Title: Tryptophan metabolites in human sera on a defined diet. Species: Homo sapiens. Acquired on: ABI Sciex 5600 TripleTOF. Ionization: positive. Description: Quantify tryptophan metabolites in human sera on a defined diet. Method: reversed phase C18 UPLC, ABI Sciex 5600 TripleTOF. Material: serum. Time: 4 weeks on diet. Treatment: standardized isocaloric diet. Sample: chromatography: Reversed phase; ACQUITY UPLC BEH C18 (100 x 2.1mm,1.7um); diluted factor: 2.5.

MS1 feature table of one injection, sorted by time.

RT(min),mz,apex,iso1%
16.48,183.156,2.8e2,-
16.48,496.390,2.2e2,60
16.48,379.358,1.4e2,-
16.48,433.381,1.2e2,-
16.48,239.114,1.1e2,-
16.48,489.538,1.1e2,-
16.48,372.353,9.9e1,-
16.48,220.203,7.9e1,-
16.48,284.328,4.1e1,-
16.52,448.428,1.0e2,-
16.52,215.149,6.8e1,-
16.52,279.121,6.7e1,-
16.52,319.226,5.3e1,-
16.56,352.399,1.5e2,-
16.56,300.175,9.5e1,-
16.56,345.321,8.5e1,-
16.56,94.072,8.1e1,-
16.56,393.801,5.4e1,-
16.56,84.003,5.1e1,-
16.56,129.065,4.9e1,-
16.60,355.323,4.1e2,-
16.60,321.350,3.9e2,29
16.60,482.460,3.1e2,-
16.60,311.291,2.6e2,-
16.60,228.219,2.3e2,-
16.60,488.538,2.1e2,-
16.60,283.207,2.0e2,-
16.60,463.386,1.8e2,-
16.60,395.321,1.7e2,-
16.60,377.369,1.6e2,-
16.60,445.378,1.5e2,-
16.60,395.413,1.4e2,-
16.60,303.337,1.4e2,-
16.60,301.245,1.3e2,-
16.60,341.131,1.2e2,-
16.60,474.872,1.1e2,-
16.60,282.307,1.1e2,-
16.60,321.246,1.0e2,-
16.60,353.399,8.8e1,-
16.60,493.446,8.7e1,-
16.60,185.133,7.8e1,-
16.60,337.820,7.7e1,-
16.60,195.142,6.3e1,-
16.60,350.291,6.1e1,-
16.60,211.132,4.9e1,-
16.64,243.236,2.9e2,-
16.64,360.364,2.2e2,-
16.64,357.188,2.2e2,-
16.64,123.127,2.0e2,-
16.64,223.191,1.8e2,-
16.64,109.110,1.8e2,-
16.64,364.299,1.7e2,-
16.64,327.238,1.4e2,-
16.64,358.345,1.4e2,-
16.64,393.374,1.3e2,-
16.64,367.341,7.3e1,-
16.64,373.284,6.1e1,-
16.64,169.138,4.4e1,-
16.64,153.104,3.8e1,-
16.64,97.961,3.3e1,-
16.68,427.295,2.9e2,-
16.68,481.368,2.4e2,-
16.68,227.224,2.2e2,-
16.68,459.326,1.8e2,-
16.68,433.341,1.1e2,-
16.68,453.352,8.8e1,-
16.71,257.202,5.0e2,-
16.71,383.373,3.9e2,-
16.71,357.291,1.6e2,-
16.71,472.506,9.6e1,-
16.71,400.816,8.3e1,-
16.71,450.373,6.2e1,-
16.71,253.169,4.7e1,-
16.71,209.173,3.9e1,-
16.75,444.389,3.7e2,-
16.75,319.334,3.0e2,-
16.75,489.411,2.5e2,-
16.75,421.404,2.5e2,-
16.75,483.463,2.0e2,-
16.75,474.521,1.9e2,43
16.75,417.417,1.6e2,-
16.75,406.887,1.6e2,-
16.75,438.429,1.5e2,-
16.75,448.438,1.5e2,-
16.75,341.390,1.4e2,-
16.75,423.816,9.0e1,-
16.75,236.262,8.8e1,-
16.75,336.166,8.1e1,-
16.75,270.308,7.5e1,-
16.75,416.415,6.4e1,-
16.75,242.310,6.4e1,-
16.75,315.290,6.3e1,-
16.75,279.125,4.8e1,-
16.79,407.395,3.1e2,26
16.79,400.320,1.5e2,-
16.79,361.338,1.2e2,-
16.83,429.302,1.4e2,-
16.83,409.430,8.9e1,-
16.83,345.314,7.2e1,-
16.83,275.192,7.1e1,-
16.87,380.318,3.4e2,-
16.87,351.338,1.1e2,-
16.87,439.328,8.8e1,-
16.91,419.363,3.0e2,-
16.91,281.277,2.7e2,-
16.91,200.185,2.0e2,-
16.91,262.280,1.3e2,-
16.91,355.151,6.7e1,-
16.94,193.140,4.3e1,-
16.98,417.423,1.2e2,-
17.02,386.388,9.3e1,-
17.02,99.977,8.1e1,-
17.02,125.103,6.1e1,-
17.02,158.169,3.6e1,-
17.06,283.293,3.7e2,-
17.06,421.399,1.4e2,-
17.06,401.381,1.3e2,-
17.06,390.089,1.2e2,-
17.06,300.179,1.1e2,-
17.06,433.412,1.1e2,-
17.06,487.360,9.5e1,-
17.06,430.429,9.5e1,-
17.06,371.143,8.8e1,-
17.06,241.278,8.5e1,-
17.06,393.306,7.8e1,-
17.06,445.408,7.6e1,-
17.06,273.196,7.3e1,-
17.06,341.202,6.7e1,-
17.06,239.115,6.4e1,-
17.06,395.380,5.9e1,-
17.06,199.189,5.7e1,-
17.06,145.135,5.1e1,-
17.10,354.253,6.2e2,-
17.10,429.369,3.1e2,-
17.10,305.189,2.3e2,-
17.10,377.365,1.7e2,-
17.10,61.044,1.2e2,-
17.10,431.400,1.1e2,-
17.10,121.039,8.0e1,-
17.10,130.061,7.9e1,-
17.10,143.971,7.0e1,-
17.10,164.159,6.8e1,-
17.10,84.966,6.4e1,-
17.10,94.072,6.1e1,-
17.10,401.348,5.3e1,-
17.10,53.847,5.1e1,-
17.10,69.998,4.7e1,-
17.10,194.138,4.4e1,-
17.10,214.202,3.6e1,-
17.14,167.049,6.4e2,-
17.14,350.333,5.9e2,58
17.14,371.358,4.9e2,63
17.14,343.323,4.2e2,-
17.14,429.289,4.1e2,36
17.14,441.349,3.6e2,-
17.14,417.334,3.3e2,-
17.14,391.821,2.9e2,-
17.14,365.341,2.8e2,53
17.14,284.322,2.7e2,-
17.14,311.180,2.6e2,-
17.14,263.265,2.6e2,-
17.14,339.222,2.5e2,-
17.14,406.385,2.3e2,-
17.14,355.827,2.3e2,-
17.14,461.378,2.2e2,-
17.14,491.426,2.2e2,-
17.14,394.344,2.2e2,-
17.14,349.221,2.1e2,-
17.14,309.313,2.0e2,-
17.14,467.427,1.9e2,-
17.14,315.210,1.9e2,-
17.14,384.818,1.9e2,-
17.14,473.402,1.8e2,-
17.14,411.817,1.6e2,-
17.14,317.143,1.6e2,-
17.14,361.210,1.6e2,-
17.14,359.337,1.6e2,-
17.14,405.377,1.6e2,64
17.14,435.395,1.5e2,-
17.14,390.815,1.5e2,-
17.14,378.365,1.4e2,-
17.14,114.145,1.4e2,-
17.14,395.404,1.3e2,-
17.14,413.830,1.3e2,-
17.14,367.342,1.3e2,-
17.14,235.191,1.2e2,-
17.14,475.393,1.1e2,-
17.14,283.207,1.1e2,-
17.14,328.297,1.0e2,-
17.14,301.174,9.8e1,-
17.14,297.272,8.5e1,-
17.14,353.342,8.0e1,-
17.14,307.252,7.4e1,-
17.14,435.353,7.4e1,-
17.14,389.312,7.0e1,-
17.14,369.233,6.8e1,-
17.14,416.415,5.8e1,-
17.14,97.108,5.2e1,-
17.17,411.313,1.3e2,-
17.17,390.821,1.3e2,-
